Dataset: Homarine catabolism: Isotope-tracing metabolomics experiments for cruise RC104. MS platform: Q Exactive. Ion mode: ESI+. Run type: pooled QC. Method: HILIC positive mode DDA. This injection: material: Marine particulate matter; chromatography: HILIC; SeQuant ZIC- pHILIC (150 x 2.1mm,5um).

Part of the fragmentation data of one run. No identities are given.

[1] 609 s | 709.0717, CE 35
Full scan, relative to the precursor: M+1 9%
mass,Rel. Int.
71.0377,126
88.0641,385
90.0612,36
105.0904,33
177.0435,999
179.0405,313
230.0467,64
232.0442,37
283.0495,627
285.0467,405
336.0528,634
338.0498,477
389.0561,38
391.0519,49

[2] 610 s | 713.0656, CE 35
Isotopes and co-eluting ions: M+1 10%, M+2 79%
mass,Rel. Int.
71.0377,216
88.0641,458
90.0612,109
177.0435,941
179.0405,999
181.0376,202
283.0498,336
285.0467,828
287.0438,504
336.0526,226
338.0499,905
340.0470,712
342.0437,107
391.0521,87

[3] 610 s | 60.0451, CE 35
mass,Rel. Int.
60.0451,802
60.0581,340
60.0644,999

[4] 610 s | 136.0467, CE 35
mass,Rel. Int.
55.0186,15
56.0088,10
56.0219,25
61.0112,15
62.0146,19
63.0270,784
64.0264,182
64.0303,550
73.0290,942
74.0324,999
91.0395,21
92.0427,30
121.0888,16
122.8816,10

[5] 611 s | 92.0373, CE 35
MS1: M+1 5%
mass,Rel. Int.
52.0190,999
65.0267,278
66.0220,90
92.0372,85

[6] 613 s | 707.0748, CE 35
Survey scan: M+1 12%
mass,Rel. Int.
71.0377,129
73.0773,14
88.0641,333
105.0904,30
177.0434,999
191.8782,14
194.0700,17
230.0466,60
283.0495,859
336.0528,952
359.2636,17
377.6866,15
442.0596,15
535.1272,16

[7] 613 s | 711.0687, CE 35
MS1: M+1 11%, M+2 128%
mass,Rel. Int.
71.0377,145
88.0641,385
90.0612,96
177.0434,999
179.0404,676
181.0374,70
230.0468,70
232.0438,72
283.0494,480
285.0465,767
287.0436,189
336.0526,428
338.0497,835
340.0470,316

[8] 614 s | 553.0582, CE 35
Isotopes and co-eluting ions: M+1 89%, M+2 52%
mass,Rel. Int.
71.0377,311
86.1201,198
88.0641,486
177.0432,999
179.0407,914
181.0380,343
283.0488,280
285.0467,646
287.0439,329
336.0539,208
338.0504,787
340.0471,503
342.0454,298
348.6747,269

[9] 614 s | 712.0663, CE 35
mass,Rel. Int.
71.0377,178
88.0641,356
177.0434,999
179.0404,693
283.0494,453
285.0466,650
286.0428,168
287.0434,258
336.0527,352
337.0500,175
338.0497,916
339.0474,250
340.0471,458
391.0529,160

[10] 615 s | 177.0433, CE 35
mass,Rel. Int.
60.0451,52
76.9284,105
149.0233,999
153.9753,86

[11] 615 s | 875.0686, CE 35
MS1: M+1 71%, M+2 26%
mass,Rel. Int.
177.0433,647
179.0404,889
181.0376,468
285.0461,557
287.0430,486
336.0529,333
338.0495,999
340.0471,959
342.0438,451
393.0499,673
395.0468,303
446.0537,568
448.0500,334
554.0566,274

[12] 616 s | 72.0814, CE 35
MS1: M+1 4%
mass,Rel. Int.
55.0550,91
57.0580,36
72.0814,999

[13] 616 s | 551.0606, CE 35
mass,Rel. Int.
88.0641,646
90.0609,269
91.8822,214
109.8797,194
114.1111,188
177.0431,999
179.0405,393
218.8529,863
283.0497,263
285.0460,429
336.0514,460
338.0497,637
340.0474,332
508.5056,211

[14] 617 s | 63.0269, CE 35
mass,Rel. Int.
59.9672,11
61.0114,269
63.0270,999

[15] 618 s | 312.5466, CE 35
mass,Rel. Int.
55.0507,383
59.0578,340
75.9409,374
76.9818,391
91.0547,999
127.8980,366
149.0221,366
177.0436,689
179.0406,639
191.0527,375
293.1739,448
310.7628,364

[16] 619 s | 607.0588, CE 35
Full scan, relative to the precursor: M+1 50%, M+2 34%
mass,Rel. Int.
71.0377,238
88.0641,492
90.0612,185
177.0434,707
179.0404,999
181.0375,326
216.7924,251
283.0506,185
285.0467,738
287.0438,514
289.0406,122
338.0497,542
340.0469,794
342.0443,229

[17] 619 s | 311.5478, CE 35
mass,Rel. Int.
63.9067,320
64.9643,392
107.0951,372
157.9643,396
177.0437,929
179.0406,999
226.9315,462
231.0643,396
237.7906,368
283.0168,374

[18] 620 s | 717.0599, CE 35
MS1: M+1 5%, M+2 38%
mass,Rel. Int.
71.0378,177
88.0641,379
90.0612,270
177.0434,483
179.0405,999
181.0375,620
214.8257,314
285.0468,468
287.0437,749
289.0406,404
338.0498,359
340.0470,708
342.0440,589
344.0414,147

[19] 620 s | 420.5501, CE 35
mass,Rel. Int.
62.0172,170
171.1380,999
177.0435,308
179.0407,451
218.8071,180
230.0714,185
287.0438,282
295.0952,187
307.8807,171
338.0502,289
340.0471,258
342.0430,277

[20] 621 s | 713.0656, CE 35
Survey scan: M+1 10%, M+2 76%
mass,Rel. Int.
71.0377,164
88.0641,437
90.0611,133
177.0434,950
179.0404,999
181.0375,227
283.0493,332
285.0465,851
287.0438,428
336.0526,208
338.0499,806
340.0469,682
342.0438,133
393.0503,135

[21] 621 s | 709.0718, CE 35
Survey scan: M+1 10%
mass,Rel. Int.
71.0377,137
88.0641,329
90.0611,35
177.0434,999
179.0404,334
220.0290,63
230.0462,79
232.0441,33
283.0496,653
285.0465,424
336.0528,669
338.0497,584
389.0559,41
391.0533,55

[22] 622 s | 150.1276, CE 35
mass,Rel. Int.
135.1041,24
150.1276,999

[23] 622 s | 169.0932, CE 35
mass,Rel. Int.
74.9316,55
89.0553,20
89.9037,10
104.0741,136
105.9961,80
122.0846,98
124.0064,999
133.9679,28
151.0821,64
151.9783,53
169.0928,57

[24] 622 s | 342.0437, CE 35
mass,Rel. Int.
73.0346,262
88.0640,249
90.0610,225
126.9920,224
132.8808,224
179.0403,938
181.0368,999
183.0351,245
221.2491,453
221.2602,500
236.0367,238
261.2075,251
285.3080,219
307.9445,211

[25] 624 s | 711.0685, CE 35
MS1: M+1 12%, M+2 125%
mass,Rel. Int.
71.0377,160
88.0641,355
90.0611,73
177.0435,999
179.0405,564
181.0374,74
218.9782,65
283.0496,517
285.0468,656
287.0438,167
336.0530,401
338.0499,779
340.0471,304
391.0528,63

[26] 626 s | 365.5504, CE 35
mass,Rel. Int.
88.0641,634
104.0457,620
177.0434,999
179.0408,694
192.2116,538
204.2524,522
268.9355,539
333.8098,634
338.0471,718

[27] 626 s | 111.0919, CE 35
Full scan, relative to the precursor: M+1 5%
mass,Rel. Int.
70.0658,157
111.0919,999

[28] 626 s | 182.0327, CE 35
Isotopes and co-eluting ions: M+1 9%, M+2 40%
mass,Rel. Int.
58.9541,65
94.9751,10
99.9710,18
99.9803,61
117.9907,672
122.0601,51
123.0682,17
136.0010,999
136.0755,37
141.0064,123
159.0170,204
164.0704,14
165.0546,19
182.0330,22

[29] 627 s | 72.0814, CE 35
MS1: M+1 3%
mass,Rel. Int.
55.0550,99
57.0581,34
72.0814,999

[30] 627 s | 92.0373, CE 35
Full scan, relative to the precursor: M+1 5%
mass,Rel. Int.
52.0189,999
52.9860,67
65.0266,152
92.0374,82

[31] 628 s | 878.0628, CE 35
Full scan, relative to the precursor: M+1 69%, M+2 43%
mass,Rel. Int.
71.0377,210
88.0641,233
177.0434,364
179.0406,804
181.0376,549
285.0469,560
287.0441,564
289.0410,478
338.0497,511
340.0470,999
342.0444,593
344.0417,194
395.0475,232
448.0510,207

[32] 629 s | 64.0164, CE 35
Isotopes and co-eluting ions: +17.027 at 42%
mass,Rel. Int.
50.2198,999
60.5899,922
61.1557,935

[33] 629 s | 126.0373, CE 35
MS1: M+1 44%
mass,Rel. Int.
53.0610,802
82.0569,947
86.0218,782
107.9916,976
121.0155,999

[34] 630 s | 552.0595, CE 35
mass,Rel. Int.
71.0377,221
88.0642,280
90.0611,155
177.0433,999
179.0404,990
181.0378,179
283.0498,178
285.0469,513
287.0440,151
336.0530,284
338.0497,686
340.0473,532
381.2803,118
391.0547,142

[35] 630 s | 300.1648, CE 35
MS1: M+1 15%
mass,Rel. Int.
66.9080,999
126.1181,923
150.1108,822
216.1351,726
258.0643,724

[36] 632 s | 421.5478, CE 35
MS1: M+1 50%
mass,Rel. Int.
61.8907,472
61.9408,543
69.9122,596
86.9897,514
128.1442,571
131.1248,522
141.1505,517
179.0406,729
202.8152,494
203.8904,540
238.1375,543
301.9994,999
306.9577,551

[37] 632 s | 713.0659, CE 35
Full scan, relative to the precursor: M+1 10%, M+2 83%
mass,Rel. Int.
71.0377,145
88.0641,453
90.0611,114
177.0434,920
179.0405,999
181.0376,202
283.0497,328
285.0466,825
287.0436,462
336.0525,267
338.0499,799
340.0470,770
342.0435,163
391.0528,95

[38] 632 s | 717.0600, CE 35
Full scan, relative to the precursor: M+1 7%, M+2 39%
mass,Rel. Int.
71.0377,136
88.0641,352
90.0612,243
177.0435,360
179.0403,999
181.0374,559
285.0467,506
287.0437,724
289.0407,355
338.0497,313
340.0469,737
342.0440,603
344.0407,127
393.0502,77

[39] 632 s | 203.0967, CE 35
mass,Rel. Int.
58.9980,13
70.0658,20
108.0126,13
118.1099,13
128.0648,48
157.0914,959
161.0962,24
174.9704,18
180.0272,92
198.0376,35
198.0618,14
203.0968,999

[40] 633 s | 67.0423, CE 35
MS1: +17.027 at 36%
mass,Rel. Int.
51.0200,857
59.2282,868
61.1737,723
64.0270,999
67.0424,830

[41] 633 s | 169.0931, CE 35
mass,Rel. Int.
74.9316,31
75.0763,32
89.0424,38
104.0742,999
105.9961,54
122.0845,638
124.0064,536
133.9681,16
136.0508,25
151.0826,421
151.9787,26
169.0932,434

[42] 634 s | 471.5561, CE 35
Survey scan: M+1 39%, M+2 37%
mass,Rel. Int.
52.9216,551
88.0640,999
177.0440,780
179.0402,817
179.8048,597
184.2023,625
193.0740,598

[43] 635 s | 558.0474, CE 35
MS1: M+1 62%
mass,Rel. Int.
84.9574,471
179.0402,522
181.0374,999
226.9608,728
295.0115,514

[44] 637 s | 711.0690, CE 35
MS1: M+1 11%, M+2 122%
mass,Rel. Int.
71.0377,142
88.0641,334
90.0611,103
177.0434,999
179.0404,652
181.0376,56
283.0496,549
285.0466,720
287.0432,162
301.9749,49
336.0527,410
338.0499,845
340.0468,313
391.0540,70

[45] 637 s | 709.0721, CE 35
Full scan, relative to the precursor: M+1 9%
mass,Rel. Int.
71.0377,128
88.0641,313
105.0906,30
177.0434,999
179.0404,317
194.0704,30
230.0465,77
232.0438,43
283.0495,666
285.0466,386
336.0526,614
338.0498,501
389.0570,42
391.0533,39

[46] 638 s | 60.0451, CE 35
mass,Rel. Int.
60.0451,766
60.0581,334
60.0644,999

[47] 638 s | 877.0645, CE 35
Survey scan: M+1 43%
mass,Rel. Int.
88.0641,196
177.0435,434
179.0405,668
283.0498,195
285.0467,418
287.0447,480
338.0502,358
340.0475,999
342.0436,640
393.0498,398
394.0499,237
446.0527,298
448.0515,329
555.0549,240

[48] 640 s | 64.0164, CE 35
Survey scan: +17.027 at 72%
mass,Rel. Int.
52.8814,686
54.0433,678
54.3403,772
57.0026,740
64.0189,999

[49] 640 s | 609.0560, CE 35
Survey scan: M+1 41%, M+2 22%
mass,Rel. Int.
71.0378,210
73.0348,115
88.0641,609
90.0612,401
177.0433,505
179.0404,999
181.0374,628
285.0464,436
287.0436,748
289.0416,328
338.0506,276
340.0466,755
342.0440,469
472.3406,111

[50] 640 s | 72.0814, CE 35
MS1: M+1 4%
mass,Rel. Int.
55.0550,102
57.0581,34
72.0814,999

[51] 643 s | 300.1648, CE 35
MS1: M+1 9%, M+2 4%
mass,Rel. Int.
53.4431,634
57.1903,632
62.6317,562
94.6576,645
105.3752,570
113.3749,721
136.7661,583
137.9181,588
143.4722,641
145.0490,709
300.1647,999

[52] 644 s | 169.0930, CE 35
mass,Rel. Int.
74.9316,52
75.0763,26
89.0425,32
104.0743,999
105.9961,66
122.0846,627
124.0065,610
133.9681,17
136.0506,16
151.0827,388
151.9788,35
169.0933,450

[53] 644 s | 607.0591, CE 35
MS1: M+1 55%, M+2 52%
mass,Rel. Int.
71.0379,241
88.0641,617
90.0612,207
177.0434,729
179.0405,999
181.0372,295
217.2213,324
283.0499,213
285.0468,668
287.0437,641
289.0414,142
338.0499,645
340.0470,857
342.0444,178

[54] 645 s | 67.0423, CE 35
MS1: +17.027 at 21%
mass,Rel. Int.
50.2333,958
53.9283,890
59.2911,929
60.7318,879
61.6224,999
63.8677,880
64.1146,954

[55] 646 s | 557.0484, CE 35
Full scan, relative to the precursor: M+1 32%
mass,Rel. Int.
109.9525,123
145.9886,107
171.1182,113
215.0508,349
215.0634,999
225.2548,130
293.1572,139
301.9763,188
307.7274,150
311.2934,125
399.4146,126

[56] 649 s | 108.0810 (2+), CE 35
mass,Rel. Int.
61.3215,14
61.4402,13
66.4714,14
70.0658,23
72.2329,18
73.3874,14
75.4517,15
78.1705,13
79.4309,13
88.6426,13
108.0811,999
133.3761,13
145.4133,13
204.2994,15

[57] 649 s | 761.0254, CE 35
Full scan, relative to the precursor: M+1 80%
mass,Rel. Int.
55.0197,727
147.1376,604
226.9289,623
234.9895,999
236.9868,746
238.9843,680

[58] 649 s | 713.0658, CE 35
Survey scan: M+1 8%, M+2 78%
mass,Rel. Int.
71.0376,153
88.0641,397
90.0611,181
177.0434,866
179.0404,977
181.0373,250
283.0494,368
285.0466,883
287.0437,478
336.0526,308
338.0498,999
340.0469,670
342.0437,183
393.0500,98

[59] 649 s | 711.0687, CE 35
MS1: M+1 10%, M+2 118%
mass,Rel. Int.
71.0377,159
88.0641,376
90.0611,40
177.0434,999
179.0404,597
181.0374,59
232.0436,78
283.0497,426
285.0466,665
287.0443,134
336.0527,392
338.0498,809
340.0468,270
391.0524,80

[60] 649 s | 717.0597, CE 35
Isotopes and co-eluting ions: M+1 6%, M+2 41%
mass,Rel. Int.
71.0377,119
73.0347,95
88.0641,355
90.0611,228
177.0433,453
179.0405,999
181.0375,557
285.0467,446
287.0436,699
289.0405,353
338.0497,280
340.0470,761
342.0440,587
344.0409,148

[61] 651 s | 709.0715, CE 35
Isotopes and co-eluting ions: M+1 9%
mass,Rel. Int.
71.0377,96
88.0641,312
90.0613,35
105.0905,23
177.0435,999
179.0405,284
230.0471,62
232.0436,36
283.0496,678
285.0468,437
336.0530,620
338.0499,581
389.0553,29
391.0531,39

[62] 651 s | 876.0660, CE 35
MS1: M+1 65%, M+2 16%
mass,Rel. Int.
177.0435,416
179.0404,647
181.0375,205
285.0468,609
287.0426,512
336.0516,217
338.0494,603
340.0471,999
342.0440,440
393.0513,308
394.0479,219
446.0515,214
448.0503,220
554.0562,190

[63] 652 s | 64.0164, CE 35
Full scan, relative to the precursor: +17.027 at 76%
mass,Rel. Int.
56.6827,999

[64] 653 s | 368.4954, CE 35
mass,Rel. Int.
67.0696,561
70.0793,587
153.1040,665
193.0582,696
214.0896,980
226.9355,999
305.7940,600
322.9371,714
330.3991,768
352.0586,692

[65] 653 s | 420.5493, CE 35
mass,Rel. Int.
53.0815,127
57.0706,210
153.9629,154
171.1377,999
223.7932,153
261.7861,131
307.8142,161
340.0483,155

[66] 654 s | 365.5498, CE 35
mass,Rel. Int.
141.0163,527
165.9936,561
177.0435,508
177.1221,505
214.0894,637
224.7750,999
255.2869,547

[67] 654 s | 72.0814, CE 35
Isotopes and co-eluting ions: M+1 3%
mass,Rel. Int.
55.0550,121
57.0581,38
72.0814,999

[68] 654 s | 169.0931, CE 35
mass,Rel. Int.
74.9316,38
75.0762,29
89.0424,30
104.0742,999
105.9960,36
122.0845,637
124.0064,335
133.9681,19
136.0507,16
151.0826,389
151.9786,25
169.0931,410

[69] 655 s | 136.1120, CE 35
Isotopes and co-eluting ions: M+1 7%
mass,Rel. Int.
121.0886,20
136.1120,999

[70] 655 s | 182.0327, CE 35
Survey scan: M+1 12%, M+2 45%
mass,Rel. Int.
58.9541,75
99.9710,31
99.9802,103
117.9906,755
136.0009,999
141.0063,127
154.0107,20
159.0169,222
182.0326,25

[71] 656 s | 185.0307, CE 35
mass,Rel. Int.
61.9518,96
66.0362,40
95.0495,180
119.9877,341
120.9880,410
137.9981,627
138.9987,999
139.1288,50
143.0032,67
144.0044,176
152.9646,43
161.0143,92
162.0151,276

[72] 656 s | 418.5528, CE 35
mass,Rel. Int.
63.9420,579
64.0074,573
73.0203,677
98.8880,648
117.9438,595
139.9250,631
159.1328,586
169.0648,620
177.0436,999
179.0409,827
232.2067,724
272.1261,915
301.9984,962
356.7322,620

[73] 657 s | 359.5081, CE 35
mass,Rel. Int.
66.9224,728
69.0613,739
102.9195,826
112.9511,710
144.8871,999
181.9392,856
205.1949,753
223.8325,936
289.0356,905
299.0042,779
319.0584,807

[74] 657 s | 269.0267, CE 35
mass,Rel. Int.
136.8898,37
156.9749,118
174.9855,215
176.9924,128
182.9904,110
183.7993,39
201.0010,136
213.0008,999
213.8545,562
231.0111,275
237.8460,35
240.8598,55
254.0272,83
269.0262,165

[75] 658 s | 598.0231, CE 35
mass,Rel. Int.
52.0812,687
78.9419,918
162.9229,823
242.7448,812
301.9703,916
328.0494,966
467.2337,999
516.1907,862

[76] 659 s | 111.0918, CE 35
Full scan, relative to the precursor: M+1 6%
mass,Rel. Int.
70.0658,150
111.0919,999

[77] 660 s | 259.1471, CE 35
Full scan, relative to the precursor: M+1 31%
mass,Rel. Int.
162.7936,289
163.9110,295
184.0847,304
184.9330,395
189.1638,332
189.9421,555
211.9575,422
212.9578,999
213.0332,285
213.9544,344
226.9337,381
259.1432,517

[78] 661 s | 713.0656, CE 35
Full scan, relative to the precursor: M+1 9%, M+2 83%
mass,Rel. Int.
71.0376,167
88.0641,479
90.0611,109
177.0434,999
179.0404,985
181.0373,187
283.0493,361
285.0465,787
287.0436,421
336.0528,210
338.0498,811
340.0468,664
342.0438,123
393.0512,95

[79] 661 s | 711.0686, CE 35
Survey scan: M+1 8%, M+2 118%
mass,Rel. Int.
71.0377,179
88.0641,345
90.0612,89
177.0434,999
179.0404,733
181.0376,68
232.0438,62
283.0495,543
285.0465,699
287.0435,214
336.0527,484
338.0497,843
340.0471,295
391.0531,78

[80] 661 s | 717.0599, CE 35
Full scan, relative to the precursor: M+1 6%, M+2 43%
mass,Rel. Int.
71.0377,138
73.0348,94
88.0641,387
90.0611,236
177.0433,381
179.0404,999
181.0374,547
285.0465,434
287.0435,770
289.0403,390
338.0497,310
340.0469,707
342.0440,549
344.0407,165

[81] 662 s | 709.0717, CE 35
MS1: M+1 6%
mass,Rel. Int.
71.0377,144
88.0641,359
90.0611,28
105.0906,39
177.0434,999
179.0404,324
230.0467,72
283.0496,708
285.0465,432
336.0529,676
338.0499,547
389.0555,41
391.0536,35
444.0559,31

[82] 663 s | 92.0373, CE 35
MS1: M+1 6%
mass,Rel. Int.
50.5754,69
52.0189,999
52.5358,74
52.5398,67
52.6033,66
55.5466,79
57.0869,64
60.4408,80
65.0266,169
65.8803,70
69.2441,67

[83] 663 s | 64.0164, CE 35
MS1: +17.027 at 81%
mass,Rel. Int.
51.9577,999
53.9850,904
61.8080,874

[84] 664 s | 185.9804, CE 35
mass,Rel. Int.
62.9486,54
90.0316,28
99.8755,30
116.1071,64
120.0143,39
121.9852,495
138.9988,42
139.9955,999
145.0010,112
163.0115,270
170.1167,35

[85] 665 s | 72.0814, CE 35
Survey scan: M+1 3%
mass,Rel. Int.
55.0550,123
56.0502,6
57.0581,39
72.0815,999

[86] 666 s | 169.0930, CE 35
mass,Rel. Int.
74.9315,43
75.0762,27
89.0424,32
104.0742,999
105.9959,12
122.0845,656
124.0064,180
133.9680,14
136.0507,16
151.0826,376
151.9784,30
169.0931,440

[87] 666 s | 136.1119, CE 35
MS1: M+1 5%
mass,Rel. Int.
121.0887,16
136.1120,999

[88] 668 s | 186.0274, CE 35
mass,Rel. Int.
58.9461,30
62.9486,44
76.8910,26
103.9746,34
116.1071,36
121.9851,496
137.0707,36
138.9993,40
139.9955,999
141.0695,26
145.0009,128
145.0763,26
163.0116,181
186.0278,38

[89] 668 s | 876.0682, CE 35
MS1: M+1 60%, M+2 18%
mass,Rel. Int.
87.0913,240
105.1186,240
177.0433,563
179.0406,602
181.0377,251
272.1863,252
285.0467,531
287.0433,607
289.0416,243
338.0507,678
340.0468,999
380.1640,270
448.0486,320
782.4586,245

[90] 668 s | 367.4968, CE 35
mass,Rel. Int.
214.0900,999
273.3097,712
290.2643,746
298.1418,919

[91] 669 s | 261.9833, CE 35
mass,Rel. Int.
100.9921,195
144.9591,194
192.9362,625
197.9413,272
199.7910,216
215.9517,999
234.0278,654
238.9482,226
239.0330,635
242.9783,247
243.1194,242
257.0434,284
